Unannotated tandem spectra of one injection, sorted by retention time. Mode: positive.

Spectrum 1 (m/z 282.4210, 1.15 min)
109.143 8 | 111.094 11 | 121.031 6 | 123.004 6 | 125.058 7 | 133.034 9 | 135.077 7 | 137.138 6 | 149.141 14 | 152.134 8 | 163.123 12 | 177.107 16 | 191.126 5 | 209.144 9 | 213.036 6 | 226.237 6 | 246.189 8 | 247.226 100 | 248.243 6 | 263.168 20 | 265.172 70 | 266.190 25

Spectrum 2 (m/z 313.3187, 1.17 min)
123.121 100 | 124.085 34 | 133.022 27 | 150.991 26 | 160.993 41 | 177.084 38 | 179.046 27 | 188.178 30 | 227.084 26 | 235.084 38 | 239.198 81 | 253.263 36 | 268.179 31 | 271.084 47 | 277.178 27 | 286.209 28 | 294.177 38 | 295.084 27 | 296.086 65 | 297.117 40 | 297.990 39 | 303.116 38

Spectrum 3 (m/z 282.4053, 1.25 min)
100.052 7 | 109.095 12 | 111.064 9 | 121.030 10 | 123.067 7 | 125.058 8 | 135.081 17 | 149.086 14 | 151.086 9 | 169.101 9 | 177.180 12 | 184.131 8 | 191.110 8 | 198.208 9 | 226.197 6 | 245.142 15 | 247.209 100 | 248.184 13 | 263.243 7 | 264.174 9 | 265.242 61 | 266.290 13

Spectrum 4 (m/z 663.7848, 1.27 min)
394.209 5 | 452.147 6 | 495.198 31 | 496.143 12 | 497.302 8 | 528.991 6 | 533.990 4 | 551.232 95 | 552.280 28 | 572.618 7 | 603.149 4 | 607.263 100 | 608.267 32 | 608.387 8 | 609.297 4 | 609.525 4 | 625.503 4 | 626.770 5 | 628.238 7 | 632.397 5 | 643.953 6 | 645.929 4

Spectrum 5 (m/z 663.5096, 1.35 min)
334.137 6 | 336.116 5 | 442.015 5 | 495.247 42 | 496.145 27 | 497.171 6 | 512.053 7 | 551.247 92 | 552.269 59 | 553.635 9 | 556.963 8 | 591.057 6 | 603.074 5 | 603.647 10 | 607.306 100 | 608.359 28 | 609.305 5 | 616.051 5 | 626.974 9 | 627.913 5 | 628.157 9 | 643.863 5

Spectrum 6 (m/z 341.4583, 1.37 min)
111.040 33 | 131.022 25 | 150.866 38 | 152.047 100 | 213.022 26 | 226.022 22 | 239.899 53 | 267.178 23 | 268.178 22 | 270.022 41 | 282.110 40 | 284.192 46 | 285.254 60 | 311.959 29 | 312.234 37 | 312.959 41 | 322.146 34 | 322.741 34 | 323.034 90 | 324.180 37 | 325.218 31 | 325.925 25

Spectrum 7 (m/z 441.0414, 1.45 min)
209.011 33 | 214.041 24 | 219.077 33 | 232.106 68 | 283.072 58 | 283.772 27 | 284.047 27 | 287.084 22 | 317.022 20 | 321.101 27 | 330.227 20 | 380.890 28 | 392.813 20 | 402.116 21 | 406.079 40 | 407.056 26 | 413.362 48 | 421.256 72 | 422.137 86 | 423.058 100 | 424.917 34 | 425.126 23

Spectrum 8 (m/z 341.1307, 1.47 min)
109.090 45 | 110.084 29 | 123.074 62 | 151.045 50 | 191.125 46 | 220.116 28 | 221.147 30 | 240.147 29 | 247.126 100 | 249.022 30 | 271.773 29 | 282.343 39 | 285.317 27 | 303.115 28 | 304.227 56 | 305.991 42 | 312.223 40 | 317.806 37 | 322.303 42 | 324.008 31 | 324.278 27 | 325.015 48

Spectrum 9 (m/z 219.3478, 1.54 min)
160.022 100 | 161.006 8 | 177.084 3 | 200.022 4 | 201.046 36 | 202.057 18 | 202.960 2

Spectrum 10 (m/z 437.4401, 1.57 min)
160.052 38 | 161.054 4 | 201.055 5 | 202.022 10 | 219.048 100 | 219.998 12 | 221.094 2 | 253.048 3 | 257.019 3 | 282.292 3 | 285.773 2 | 312.049 3 | 317.997 2 | 376.085 3 | 377.072 4 | 393.155 5 | 403.124 3 | 411.085 4 | 418.139 4 | 419.021 3 | 420.223 7 | 421.017 2

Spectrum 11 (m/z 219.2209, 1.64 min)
160.071 100 | 201.074 20 | 201.999 18

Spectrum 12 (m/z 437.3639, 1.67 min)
153.991 9 | 160.063 30 | 169.062 11 | 219.051 100 | 220.111 16 | 241.022 6 | 253.099 9 | 317.154 6 | 347.867 8 | 349.236 7 | 350.117 7 | 350.897 7 | 376.137 9 | 377.081 14 | 402.022 8 | 403.148 9 | 417.999 14 | 418.491 7 | 419.117 10 | 420.134 18 | 429.473 10 | 433.116 6

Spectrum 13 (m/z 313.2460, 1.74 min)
103.143 48 | 109.137 92 | 111.111 38 | 123.123 72 | 131.110 36 | 133.084 37 | 137.096 48 | 151.195 31 | 163.064 38 | 180.990 30 | 211.024 34 | 215.084 30 | 221.116 31 | 235.084 44 | 257.088 34 | 265.115 39 | 280.115 32 | 287.114 36 | 293.997 40 | 295.305 57 | 299.053 31 | 300.869 100

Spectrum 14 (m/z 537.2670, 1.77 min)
254.901 73 | 255.083 49 | 307.084 73 | 335.087 74 | 340.191 69 | 356.867 44 | 424.053 50 | 463.147 57 | 464.272 100 | 471.991 46 | 472.804 49 | 472.995 86 | 474.080 75 | 475.210 63 | 478.240 72 | 488.803 46 | 489.027 64 | 505.740 80 | 511.272 63 | 518.834 56 | 520.750 43 | 523.553 42

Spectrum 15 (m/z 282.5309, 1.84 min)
107.062 6 | 109.127 6 | 125.079 7 | 128.126 7 | 133.088 23 | 135.082 29 | 139.114 10 | 142.163 13 | 149.113 36 | 156.193 6 | 163.139 20 | 165.207 9 | 177.057 22 | 191.203 9 | 195.092 18 | 212.067 14 | 236.915 7 | 247.206 100 | 263.110 15 | 264.224 9 | 265.194 93 | 266.246 18

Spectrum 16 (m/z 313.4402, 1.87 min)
103.115 9 | 121.058 11 | 137.088 19 | 164.932 15 | 194.023 15 | 221.077 16 | 226.114 11 | 228.959 11 | 238.032 19 | 238.182 16 | 253.834 11 | 255.995 13 | 257.214 13 | 258.084 13 | 263.240 14 | 267.185 11 | 277.209 9 | 284.107 17 | 293.366 15 | 295.051 41 | 296.184 12 | 297.084 100

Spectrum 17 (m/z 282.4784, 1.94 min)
100.050 4 | 107.069 8 | 121.109 11 | 123.150 12 | 128.117 8 | 133.046 15 | 135.096 6 | 137.053 5 | 149.044 18 | 151.099 11 | 156.100 4 | 163.134 19 | 165.134 6 | 176.869 4 | 177.129 14 | 191.133 13 | 226.142 4 | 247.175 100 | 248.229 8 | 263.083 8 | 264.127 5 | 265.200 67

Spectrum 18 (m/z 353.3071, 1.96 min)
316.985 18 | 318.003 3 | 334.962 100 | 335.964 18

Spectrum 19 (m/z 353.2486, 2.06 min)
316.974 16 | 317.928 2 | 334.952 100 | 335.967 16

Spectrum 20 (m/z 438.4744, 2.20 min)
154.093 26 | 169.111 18 | 199.101 17 | 217.115 12 | 239.996 33 | 240.188 21 | 252.072 11 | 253.088 41 | 257.068 12 | 270.092 24 | 328.082 11 | 349.182 74 | 350.195 15 | 351.109 14 | 369.159 46 | 393.156 48 | 394.232 23 | 402.197 35 | 403.170 16 | 420.197 100 | 421.083 44 | 422.291 18

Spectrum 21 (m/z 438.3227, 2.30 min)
169.010 56 | 199.098 21 | 207.013 12 | 227.096 12 | 240.044 46 | 253.103 50 | 257.130 32 | 270.079 25 | 278.004 12 | 296.108 23 | 327.147 20 | 328.091 24 | 339.132 15 | 349.136 73 | 369.181 54 | 370.115 11 | 393.161 65 | 394.179 17 | 402.139 26 | 420.206 100 | 421.196 48 | 422.129 15

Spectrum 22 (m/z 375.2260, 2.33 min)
173.053 2 | 251.070 6 | 296.974 8 | 297.916 2 | 310.036 2 | 311.042 2 | 313.803 5 | 328.979 22 | 330.038 5 | 338.964 10 | 351.928 2 | 356.059 3 | 356.929 100 | 357.947 17 | 358.993 2

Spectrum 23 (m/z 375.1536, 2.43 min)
204.084 4 | 208.124 3 | 211.138 3 | 249.178 2 | 250.072 2 | 252.938 3 | 271.000 4 | 273.022 3 | 275.241 2 | 296.012 2 | 296.874 4 | 311.005 3 | 312.982 5 | 328.949 20 | 338.857 5 | 341.395 3 | 356.093 4 | 356.948 100 | 357.965 23

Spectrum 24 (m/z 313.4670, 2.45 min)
117.021 11 | 123.081 11 | 145.077 86 | 151.114 9 | 162.057 12 | 176.989 100 | 178.054 6 | 181.086 6 | 188.032 71 | 189.016 21 | 192.053 15 | 216.022 9 | 239.081 10 | 240.072 11 | 253.071 10 | 257.238 16 | 266.240 7 | 294.118 10 | 294.949 12 | 295.810 12 | 297.094 19 | 305.741 8

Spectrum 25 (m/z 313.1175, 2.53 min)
109.126 11 | 121.052 6 | 145.059 38 | 146.038 16 | 157.113 5 | 159.959 6 | 163.147 4 | 174.962 6 | 176.027 6 | 177.015 100 | 178.023 11 | 185.085 3 | 187.987 79 | 189.033 13 | 201.022 6 | 237.090 4 | 257.175 14 | 283.274 4 | 283.991 4 | 286.178 8 | 297.296 4 | 301.959 4

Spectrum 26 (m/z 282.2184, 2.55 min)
109.115 7 | 120.959 8 | 123.037 9 | 124.932 5 | 149.110 24 | 153.030 8 | 163.150 15 | 165.101 8 | 170.108 8 | 177.120 11 | 184.123 6 | 191.147 10 | 192.067 7 | 198.112 11 | 212.149 5 | 247.195 78 | 248.250 20 | 262.094 6 | 263.153 9 | 264.030 10 | 265.191 100 | 266.184 8

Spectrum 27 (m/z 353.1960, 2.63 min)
316.972 21 | 317.996 4 | 334.972 100 | 335.950 18

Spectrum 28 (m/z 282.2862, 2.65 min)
107.061 6 | 109.088 7 | 121.116 6 | 125.110 21 | 135.085 26 | 137.160 8 | 139.116 9 | 149.089 21 | 151.171 9 | 163.202 16 | 165.179 9 | 177.134 13 | 199.053 6 | 211.116 6 | 245.050 6 | 247.200 100 | 248.263 10 | 263.214 26 | 263.955 6 | 264.173 7 | 265.256 52 | 266.087 9

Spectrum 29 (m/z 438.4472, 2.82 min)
141.107 20 | 154.109 21 | 169.067 37 | 199.088 44 | 227.121 12 | 240.067 59 | 253.126 61 | 254.096 15 | 257.112 22 | 270.131 49 | 278.042 15 | 296.089 14 | 321.223 13 | 341.163 33 | 349.117 81 | 351.195 28 | 369.207 50 | 393.172 47 | 394.205 11 | 402.198 51 | 420.204 100 | 421.272 51

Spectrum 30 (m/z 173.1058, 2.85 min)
152.904 100 | 153.131 20 | 155.041 4

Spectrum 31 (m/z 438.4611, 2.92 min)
169.045 37 | 199.093 17 | 227.062 12 | 240.081 45 | 241.083 10 | 253.110 67 | 257.128 24 | 270.135 37 | 278.106 17 | 296.086 26 | 341.156 12 | 349.130 65 | 350.134 24 | 351.132 16 | 369.189 63 | 370.173 14 | 393.194 47 | 395.221 9 | 402.138 24 | 403.240 13 | 420.199 100 | 421.192 42

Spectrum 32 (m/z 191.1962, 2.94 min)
144.993 15 | 163.053 10 | 171.209 4 | 173.047 100

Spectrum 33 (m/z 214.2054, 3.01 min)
100.049 71 | 118.021 12 | 133.991 17 | 140.083 10 | 150.048 100 | 152.146 7 | 152.923 5 | 168.053 80 | 179.991 13 | 194.082 12 | 195.143 15 | 195.928 64

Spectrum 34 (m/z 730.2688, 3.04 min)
383.928 10 | 481.028 16 | 483.034 12 | 515.866 17 | 516.089 16 | 517.008 100 | 518.067 25 | 528.927 10 | 533.943 16 | 535.461 10 | 555.523 11 | 596.085 11 | 596.801 24 | 597.242 11 | 598.432 13 | 622.192 12 | 686.247 11 | 687.940 11 | 688.772 10 | 692.340 12 | 709.660 17 | 710.838 21

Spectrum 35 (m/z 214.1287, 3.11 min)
100.076 11 | 122.085 18 | 123.157 18 | 125.082 3 | 129.991 13 | 151.147 23 | 152.082 100 | 186.991 15 | 195.021 11 | 212.048 2

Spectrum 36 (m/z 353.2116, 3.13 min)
316.962 20 | 317.954 5 | 334.048 5 | 334.937 100 | 335.993 17

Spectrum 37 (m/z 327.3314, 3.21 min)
121.053 2 | 133.065 100 | 134.042 10 | 135.025 5 | 177.050 36 | 195.026 8 | 221.034 19 | 226.116 2 | 239.058 12 | 253.928 2 | 264.087 2 | 266.025 3 | 283.115 24 | 309.119 3 | 310.089 2

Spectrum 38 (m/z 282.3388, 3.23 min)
109.148 14 | 133.116 5 | 135.158 12 | 137.169 8 | 149.156 10 | 156.165 6 | 163.023 12 | 165.184 9 | 170.959 5 | 177.108 8 | 185.172 7 | 191.235 5 | 206.116 6 | 219.006 6 | 222.241 5 | 245.244 9 | 247.180 100 | 248.187 26 | 262.928 6 | 263.219 11 | 265.167 72 | 266.194 12

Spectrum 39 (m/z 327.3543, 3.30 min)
133.047 100 | 166.115 4 | 177.074 24 | 186.959 5 | 200.866 3 | 220.981 9 | 221.140 3 | 229.084 4 | 232.060 5 | 238.022 5 | 239.094 12 | 266.178 6 | 276.053 5 | 283.134 22 | 284.088 7 | 299.241 5 | 299.959 6 | 300.684 4 | 308.829 4 | 309.144 7 | 310.063 15 | 317.053 6

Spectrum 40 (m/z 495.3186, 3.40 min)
168.961 54 | 177.091 38 | 212.953 37 | 256.980 49 | 275.024 15 | 301.020 100 | 302.067 16 | 319.347 13 | 345.062 56 | 346.035 13 | 362.995 16 | 375.068 20 | 389.054 35 | 406.972 16 | 433.224 17 | 442.959 16 | 451.124 30 | 457.999 19 | 476.061 37 | 477.073 37 | 478.011 29 | 479.033 26

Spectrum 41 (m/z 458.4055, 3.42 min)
176.072 32 | 219.955 41 | 220.129 40 | 249.206 30 | 249.803 33 | 264.059 100 | 289.192 28 | 308.154 53 | 339.099 35 | 352.023 30 | 396.137 42 | 412.060 28 | 421.064 44 | 429.063 35 | 432.032 65 | 439.049 66 | 439.993 68 | 440.207 31 | 441.174 43 | 442.131 27 | 443.061 36 | 453.872 31

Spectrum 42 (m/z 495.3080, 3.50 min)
177.137 20 | 257.022 28 | 296.959 20 | 345.014 33 | 358.711 24 | 385.124 26 | 396.897 33 | 408.293 27 | 420.022 21 | 421.006 21 | 444.958 27 | 450.085 33 | 452.148 22 | 459.058 56 | 464.898 24 | 475.877 31 | 476.109 26 | 477.016 54 | 478.211 100 | 478.922 60 | 479.176 45 | 487.209 21

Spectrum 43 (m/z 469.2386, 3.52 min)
155.015 11 | 214.080 30 | 232.047 15 | 283.132 10 | 284.010 6 | 323.059 19 | 340.054 8 | 340.210 6 | 401.960 7 | 411.946 7 | 412.898 9 | 425.187 7 | 433.104 11 | 434.118 17 | 435.071 13 | 449.869 10 | 450.029 7 | 451.116 100 | 452.124 96 | 452.729 11 | 453.045 6 | 467.201 7

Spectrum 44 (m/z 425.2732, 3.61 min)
137.074 2 | 169.071 12 | 226.099 15 | 227.075 2 | 229.107 4 | 243.079 30 | 244.078 4 | 257.131 5 | 328.121 4 | 354.144 4 | 356.150 4 | 379.205 5 | 380.117 4 | 382.140 3 | 383.143 2 | 397.197 100 | 398.212 22 | 399.258 2 | 407.168 21 | 408.184 8 | 423.106 3

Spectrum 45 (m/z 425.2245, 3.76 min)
141.163 6 | 169.035 16 | 226.087 7 | 229.139 8 | 243.062 37 | 258.012 6 | 262.960 9 | 318.993 7 | 328.133 6 | 335.217 6 | 338.024 6 | 354.239 9 | 388.983 8 | 390.133 8 | 397.184 100 | 398.124 15 | 399.171 7 | 406.026 38 | 407.062 38 | 407.256 6 | 408.185 14 | 423.137 21

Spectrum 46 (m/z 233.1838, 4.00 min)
107.147 38 | 120.946 82 | 146.897 28 | 148.990 34 | 155.147 47 | 162.990 73 | 168.053 25 | 175.116 44 | 177.072 3 | 184.990 60 | 187.209 47 | 188.927 12 | 190.965 93 | 204.074 41 | 205.178 37 | 213.960 20 | 215.074 100 | 219.074 2

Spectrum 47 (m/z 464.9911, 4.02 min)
233.017 8 | 262.012 5 | 263.096 2 | 319.013 2 | 332.080 2 | 366.991 2 | 407.146 2 | 419.299 2 | 420.208 2 | 426.999 3 | 428.069 3 | 434.139 4 | 435.201 100 | 436.198 18 | 437.154 5 | 445.045 14 | 446.124 22 | 447.071 11 | 448.094 5

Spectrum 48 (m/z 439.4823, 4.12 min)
169.085 15 | 240.114 40 | 241.107 4 | 243.162 4 | 257.114 26 | 258.131 5 | 271.122 7 | 297.138 5 | 349.148 5 | 350.190 7 | 368.175 5 | 370.177 2 | 393.257 3 | 394.146 5 | 396.221 5 | 403.210 4 | 404.135 2 | 411.207 100 | 412.229 22 | 413.233 4 | 421.205 36 | 422.189 10

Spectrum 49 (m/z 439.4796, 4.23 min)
141.088 2 | 169.086 14 | 170.089 3 | 240.104 35 | 241.077 5 | 243.144 3 | 257.132 24 | 258.114 3 | 271.105 8 | 297.163 2 | 342.091 3 | 349.098 5 | 350.108 6 | 368.174 3 | 393.151 4 | 394.227 5 | 396.202 4 | 411.186 100 | 412.191 20 | 413.227 3 | 421.203 37 | 422.173 8

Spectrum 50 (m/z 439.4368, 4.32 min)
141.116 2 | 169.109 13 | 240.091 38 | 241.083 6 | 243.147 3 | 257.123 25 | 258.192 5 | 271.137 9 | 297.177 5 | 342.157 3 | 349.175 3 | 350.169 7 | 368.185 6 | 370.178 3 | 393.217 4 | 394.192 4 | 396.139 4 | 411.228 100 | 412.223 25 | 413.209 3 | 421.181 38 | 422.204 10

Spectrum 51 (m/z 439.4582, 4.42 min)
141.122 5 | 169.044 13 | 172.124 3 | 240.105 43 | 241.143 5 | 243.160 4 | 257.122 26 | 258.180 4 | 271.101 9 | 297.099 5 | 349.072 4 | 350.223 6 | 368.191 5 | 393.231 6 | 394.204 4 | 396.182 7 | 403.271 3 | 411.237 100 | 412.211 20 | 413.305 3 | 421.188 42 | 422.223 9

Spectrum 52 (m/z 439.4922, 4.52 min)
169.072 11 | 240.069 32 | 241.103 4 | 243.122 5 | 257.125 22 | 258.094 4 | 271.113 8 | 297.152 4 | 342.103 3 | 350.188 5 | 368.158 5 | 393.230 5 | 394.124 2 | 396.223 3 | 411.228 100 | 412.219 23 | 421.185 37 | 422.191 10

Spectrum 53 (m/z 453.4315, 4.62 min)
169.089 17 | 254.105 48 | 255.089 10 | 257.139 10 | 267.210 3 | 271.133 23 | 272.158 4 | 285.127 9 | 311.161 4 | 350.185 7 | 363.203 3 | 368.203 5 | 382.159 3 | 384.204 4 | 396.193 3 | 407.254 8 | 408.275 8 | 425.216 100 | 426.229 27 | 427.293 4 | 435.204 48 | 436.195 15

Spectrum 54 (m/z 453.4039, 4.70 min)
169.102 15 | 254.111 43 | 255.117 8 | 257.165 5 | 271.144 18 | 272.188 4 | 285.112 11 | 311.142 3 | 338.158 2 | 350.130 10 | 351.170 3 | 368.165 4 | 382.194 3 | 384.177 4 | 407.225 8 | 408.232 9 | 410.216 2 | 425.261 100 | 426.227 22 | 427.301 2 | 435.195 46 | 436.196 14

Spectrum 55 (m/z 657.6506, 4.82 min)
486.058 8 | 487.129 3 | 488.141 3 | 504.086 4 | 505.004 3 | 612.868 3 | 614.939 3 | 621.176 10 | 622.147 8 | 637.813 11 | 638.079 2 | 639.119 100 | 640.148 39 | 641.165 5

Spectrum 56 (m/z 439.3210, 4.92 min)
169.045 18 | 240.116 40 | 241.086 8 | 243.135 5 | 257.110 26 | 258.106 5 | 271.146 7 | 284.993 5 | 297.117 4 | 349.115 9 | 350.190 4 | 368.173 7 | 393.232 5 | 394.203 6 | 396.226 4 | 409.168 3 | 410.156 4 | 411.208 100 | 412.211 19 | 420.209 6 | 421.217 41 | 422.154 12

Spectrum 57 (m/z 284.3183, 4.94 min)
139.060 2 | 157.095 27 | 199.088 100 | 200.069 5 | 213.122 13 | 223.039 2 | 237.048 2 | 247.038 2 | 267.113 4

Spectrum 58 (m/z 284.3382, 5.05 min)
111.084 3 | 128.004 3 | 142.176 4 | 149.114 5 | 151.185 3 | 157.101 23 | 163.108 5 | 184.159 4 | 191.180 3 | 195.125 3 | 198.131 3 | 199.109 100 | 200.047 3 | 213.158 21 | 223.152 3 | 234.085 3 | 237.269 3 | 239.199 3 | 247.177 25 | 248.047 3 | 265.162 28 | 266.186 10

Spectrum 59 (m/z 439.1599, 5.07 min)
169.069 13 | 240.095 50 | 241.100 11 | 243.097 4 | 257.129 22 | 271.073 9 | 297.089 4 | 326.985 5 | 348.156 6 | 350.149 6 | 368.136 4 | 391.184 10 | 394.171 7 | 403.023 8 | 409.222 23 | 410.229 7 | 411.234 100 | 412.221 18 | 419.181 31 | 420.188 10 | 421.153 40 | 422.183 13

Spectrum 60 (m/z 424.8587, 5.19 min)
141.101 4 | 156.122 4 | 169.094 14 | 227.096 6 | 240.097 52 | 241.108 6 | 255.103 8 | 281.145 5 | 326.128 4 | 352.189 8 | 354.164 7 | 379.212 6 | 380.191 21 | 381.240 4 | 382.194 3 | 395.243 100 | 396.235 27 | 397.218 75 | 398.238 16 | 405.145 10 | 407.218 10 | 408.205 11

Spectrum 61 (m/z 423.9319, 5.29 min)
141.167 2 | 156.171 4 | 169.114 9 | 227.167 4 | 240.101 30 | 241.058 3 | 255.086 8 | 281.119 2 | 352.132 7 | 354.199 3 | 378.206 3 | 379.205 4 | 380.251 8 | 395.229 100 | 396.240 24 | 397.231 32 | 405.223 9 | 407.245 4

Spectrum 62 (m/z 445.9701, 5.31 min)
234.058 4 | 262.058 4 | 402.161 3 | 417.217 100 | 418.184 20 | 419.225 18 | 426.210 2 | 428.114 3

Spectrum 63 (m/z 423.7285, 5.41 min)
156.119 5 | 169.090 7 | 227.140 4 | 240.116 32 | 241.079 3 | 255.127 7 | 281.120 3 | 334.185 3 | 352.180 9 | 354.176 3 | 380.212 4 | 395.221 100 | 396.217 17 | 397.247 17 | 405.242 9 | 406.290 3 | 407.218 2

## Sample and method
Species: Fungi
MS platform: amaZon X
Study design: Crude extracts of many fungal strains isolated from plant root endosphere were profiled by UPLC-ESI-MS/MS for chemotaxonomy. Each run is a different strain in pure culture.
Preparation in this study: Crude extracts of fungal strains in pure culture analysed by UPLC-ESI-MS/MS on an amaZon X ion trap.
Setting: root endosphere isolate
Material: crude extract of pure fungal culture
Method: UPLC-ESI-MS/MS, amaZon X
Title: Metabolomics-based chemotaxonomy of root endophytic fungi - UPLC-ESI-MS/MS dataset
